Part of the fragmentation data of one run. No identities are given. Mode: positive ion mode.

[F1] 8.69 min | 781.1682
strong (>30%): 120.979 122.095 141.913 150.826 225.042 299.072 396.915 441.247 447.309 489.008 509.357 715.806 764.281 779.527

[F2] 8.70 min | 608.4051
strong (>30%): 147.064 149.045 167.053 221.084 239.096 266.998 281.049 285.010 299.062 355.066 356.077 400.986
medium (5-30%): 266.011 401.987

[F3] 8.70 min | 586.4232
strong (>30%): 362.186 418.250 474.310
medium (5-30%): 226.100 250.064 306.124 307.124 324.216 363.196 419.254 475.312 530.375 531.373 586.419

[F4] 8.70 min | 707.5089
strong (>30%): 122.095 530.374
medium (5-30%): 123.096 124.084 418.251 474.311 475.305 507.350 531.388 586.432 683.108 704.984 705.470 707.513

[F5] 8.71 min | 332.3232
strong (>30%): 91.055 93.060 119.086 170.043 174.137 198.121 214.875 224.146 240.266 241.271 279.151 287.145 289.175 290.151

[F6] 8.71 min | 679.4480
strong (>30%): 94.065 418.245 455.210 608.413 609.426 677.453 679.458
medium (5-30%): 80.962 150.129 171.103 172.105 345.244 401.026 676.469

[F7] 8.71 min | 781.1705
strong (>30%): 121.946 129.056 192.171 199.125 265.978 269.002 286.005 356.056 580.369 608.434 645.371 778.529 779.021 779.515

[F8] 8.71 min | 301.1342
strong (>30%): 91.059 122.098 150.103 173.112 185.121 196.112 210.133 212.238 215.089 218.188 219.153 258.187
medium (5-30%): 59.961 222.121

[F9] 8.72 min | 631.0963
strong (>30%): 135.000 217.125 258.929 273.302 306.129 339.168 362.181 363.273 365.324 472.529 520.534 589.445 628.874 629.568

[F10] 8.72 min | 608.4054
strong (>30%): 147.062 167.053 221.084 266.999 267.998 281.051 285.010 299.064 355.070 356.070 400.983
medium (5-30%): 149.044 222.089 416.028

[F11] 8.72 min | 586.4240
strong (>30%): 306.124 362.187 418.251 474.312 475.318 530.375
medium (5-30%): 226.098 250.062 282.162 307.130 342.222 363.190 419.250 531.375

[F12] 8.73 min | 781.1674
strong (>30%): 147.063 198.128 225.039 273.299 281.043 285.009 355.074 356.086 359.030 361.016 475.320 645.342 778.491
medium (5-30%): 604.390

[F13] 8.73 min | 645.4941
strong (>30%): 608.419
medium (5-30%): 474.310 530.390 536.328 609.420
weak (<5%): 136.112 247.118 362.195 423.207 531.383 540.799 573.346 607.158 608.115

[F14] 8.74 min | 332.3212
strong (>30%): 120.089 172.123 240.263 241.278 330.207 330.320
medium (5-30%): 129.992 163.146 188.169 194.193 211.122 226.120 258.069 291.189

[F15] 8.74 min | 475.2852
strong (>30%): 124.118 135.001 135.115 165.160 251.046 279.220 301.136 307.119 367.019 373.180 429.288 472.363 473.348 473.385

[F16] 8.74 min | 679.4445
strong (>30%): 474.303 551.330 610.435 676.484 677.440 677.480 679.452
medium (5-30%): 94.061 147.117 359.040 418.246 429.268 608.405 677.943

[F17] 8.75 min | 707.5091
strong (>30%): 122.096
medium (5-30%): 67.058 106.065 107.073 123.101 150.130 362.191 418.250 474.309 475.320 530.384 586.447 661.438 705.480

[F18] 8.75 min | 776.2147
strong (>30%): 219.174 223.065 225.044 281.051 285.011 300.064 341.015 355.072 356.075 359.027 371.104 429.085 773.585 774.590

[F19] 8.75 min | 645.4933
strong (>30%): 608.418
medium (5-30%): 244.208 362.194 458.232 475.307 591.634 598.436 603.398 607.360 608.522 609.424 642.944 643.787 645.491

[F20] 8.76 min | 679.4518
strong (>30%): 94.070 149.047 164.147 264.248 395.323 474.314 501.423 511.299 531.384 551.334 584.039 657.913 677.435 677.483

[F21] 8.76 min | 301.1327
strong (>30%): 92.905 110.107 132.081 162.090 172.108 177.150 184.113 198.127 212.145 212.238 228.136 254.202 260.158 282.098

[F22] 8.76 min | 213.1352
strong (>30%): 119.062 129.074 140.145 168.025 168.071 169.075 170.093 171.103 172.108 178.934 182.088 183.093 185.101 190.083

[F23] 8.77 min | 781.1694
strong (>30%): 221.034 223.073 267.006 281.045 283.052 284.056 285.016 287.006 302.056 355.068 356.070 357.068 779.061 779.521

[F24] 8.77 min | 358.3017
strong (>30%): 342.279 343.283
medium (5-30%): 103.943 163.161 244.180 245.173 258.133 258.185 300.115 300.971 328.262 329.270 344.289 356.225

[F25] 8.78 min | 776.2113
strong (>30%): 219.176 223.067 225.042 266.999 281.052 285.008 299.060 341.017 355.066 356.071 357.069 359.026 371.097 774.592

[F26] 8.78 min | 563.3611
strong (>30%): 95.083 209.112 226.956 282.286 435.327 534.289 534.353 560.389 560.443 560.509 561.360 561.394 561.501 561.622

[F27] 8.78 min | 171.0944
strong (>30%): 103.054 115.055 116.060 117.053 141.058 159.104
medium (5-30%): 156.083

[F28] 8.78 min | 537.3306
strong (>30%): 97.026 112.140 154.115 189.151 227.962 244.180 371.195 415.025 423.244 482.481 488.564 495.349 513.386 535.389

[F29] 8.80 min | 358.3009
strong (>30%): 230.151 328.269 342.279 343.281
medium (5-30%): 58.054 123.120 189.159 198.101 226.794 258.197 268.293 285.061 346.280 356.762

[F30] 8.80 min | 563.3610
strong (>30%): 120.024 149.084 173.083 189.162 209.953 311.317 369.205 382.990 461.428 515.307 558.333 561.354 561.396 561.513

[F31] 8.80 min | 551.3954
strong (>30%): 107.048 109.088 113.099 222.160 265.981 268.268 280.209 298.359 299.352 369.192 509.365 522.930 534.592 548.524

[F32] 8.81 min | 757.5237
strong (>30%): 158.963 160.109 187.081 200.952 299.062 474.314 545.373 576.379 671.923 712.391 713.388 722.467 754.843 756.011

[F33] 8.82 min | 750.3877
strong (>30%): 709.378 710.385 711.379
medium (5-30%): 653.316 693.351 694.356 695.339 696.352 712.385 713.373
weak (<5%): 331.142 472.166 632.440 654.381

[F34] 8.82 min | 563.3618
strong (>30%): 259.099 474.136 561.355 561.391 561.508
medium (5-30%): 107.085 122.099 135.002 369.203 386.250 439.839 447.132 448.333 545.424

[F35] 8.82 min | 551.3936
strong (>30%): 109.101 165.089 211.001 216.167 241.048 263.197 298.347 369.205 376.370 450.362 491.334 509.392 513.389 548.846

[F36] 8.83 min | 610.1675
strong (>30%): 119.092 147.065 167.053 207.034 281.052 326.966 355.072 356.076 358.069 389.346 400.969 589.573 607.397 608.311

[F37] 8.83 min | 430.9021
strong (>30%): 95.085 103.047 149.134 158.958 177.163 177.181 227.058 234.112 368.244 373.318 426.143 426.262 429.272 429.313

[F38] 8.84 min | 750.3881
strong (>30%): 693.350 709.377 710.382 711.379
medium (5-30%): 147.114 387.214 487.176 653.314 694.356 695.339 696.342 708.730 712.382 713.388

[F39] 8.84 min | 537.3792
strong (>30%): 84.052 93.942 129.989 247.049 252.877 299.060 306.200 369.210 389.307 442.301 496.354 497.377 535.312 535.340

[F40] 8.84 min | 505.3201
strong (>30%): 129.987 161.133 226.162 231.176 233.074 239.108 245.222 263.203 272.260 300.960 371.244 411.327 502.415 503.315

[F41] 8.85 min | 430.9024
strong (>30%): 135.118 174.148 184.891 429.303
medium (5-30%): 95.091 123.114 129.989 163.150 183.117 187.073 203.165 249.162 344.190 383.360

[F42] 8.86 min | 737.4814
strong (>30%): 122.098 158.960 226.944 231.155 235.054 244.139 318.110 430.898 468.415 535.300 662.371 664.444 734.818 735.490

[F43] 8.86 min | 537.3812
strong (>30%): 119.086 145.103 165.170 203.079 213.157 218.882 274.122 318.790 341.323 369.208 471.854 522.484 535.344 535.384

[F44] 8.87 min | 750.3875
strong (>30%): 709.380 710.383 711.376
medium (5-30%): 317.052 487.177 693.347 694.344 695.348 696.346 712.380 713.377
weak (<5%): 441.288 631.424

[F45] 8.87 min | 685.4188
strong (>30%): 225.046 239.095 281.050 284.999 299.074 341.018 342.019 343.005 345.018 355.077 359.027 429.078 508.682 683.426

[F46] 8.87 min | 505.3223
strong (>30%): 111.118 121.101 137.136 143.089 147.114 155.077 169.102 175.150 243.117 357.352 467.348 503.315 503.365 503.422

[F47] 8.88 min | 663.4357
strong (>30%): 226.939 345.163 439.201 495.266 496.266 551.325 552.328 661.455 663.445
medium (5-30%): 269.195 289.097 383.144 607.378 621.505

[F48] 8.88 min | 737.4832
strong (>30%): 108.134 122.100 222.103 240.180 329.083 379.256 399.234 410.274 550.306 583.441 649.428 654.903 733.543 735.474

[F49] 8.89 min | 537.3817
strong (>30%): 97.099 107.964 136.024 195.193 280.872 297.788 369.212 463.046 499.254 505.285 507.614 527.830 534.352 535.323

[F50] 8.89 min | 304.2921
strong (>30%): 91.057 212.236
medium (5-30%): 47.017 83.026 134.099 136.112 172.102 181.095 187.079 196.115 212.130 281.834 291.152 302.190

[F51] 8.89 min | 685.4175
strong (>30%): 147.112 201.051 205.929 221.082 225.033 277.189 362.033 378.718 427.231 537.387 542.128 562.423 670.665 683.432

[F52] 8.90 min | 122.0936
strong (>30%): 106.065 107.072 122.097
medium (5-30%): 53.937 91.040 93.046 108.071

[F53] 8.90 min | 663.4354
strong (>30%): 346.163 383.140 402.227 439.198 495.260 551.332 552.326 607.382 608.402 661.409 661.454
medium (5-30%): 344.142 382.870 550.381

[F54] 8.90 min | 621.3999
strong (>30%): 168.939 240.957 241.964 242.954 411.146 577.331 578.323 579.335
medium (5-30%): 170.937 244.948 409.150 411.036 537.396 580.334

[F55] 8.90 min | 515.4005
strong (>30%): 143.013 512.523 513.417
medium (5-30%): 49.039 104.998 135.113 137.131 177.157 212.112 238.164 243.207 413.400 512.826 513.526

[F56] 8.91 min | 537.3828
strong (>30%): 103.064 131.035 219.905 292.125 315.273 347.745 369.208 466.466 482.293 521.498 535.391 535.495
medium (5-30%): 137.133 298.345

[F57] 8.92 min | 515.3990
strong (>30%): 143.015 513.415
medium (5-30%): 89.006 105.001 109.100 133.026 135.120 143.044 144.019 161.146 257.299 316.253 447.276 490.012

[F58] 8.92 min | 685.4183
strong (>30%): 119.084 147.090 195.118 201.136 225.042 335.200 343.128 384.160 427.188 453.341 496.138 682.452 683.435 683.802

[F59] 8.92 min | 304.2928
strong (>30%): 91.055 133.080 212.238 213.247 289.166
medium (5-30%): 86.919 89.023 130.069 167.991 216.164 232.194 243.095 258.117 273.128

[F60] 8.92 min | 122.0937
strong (>30%): 106.068 107.073
medium (5-30%): 69.903 85.931 92.058 122.092

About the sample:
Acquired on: maXis
Run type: standard
Dose: 10 µM
Extract: methanol
Data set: NIH Pharmacologically Active Library
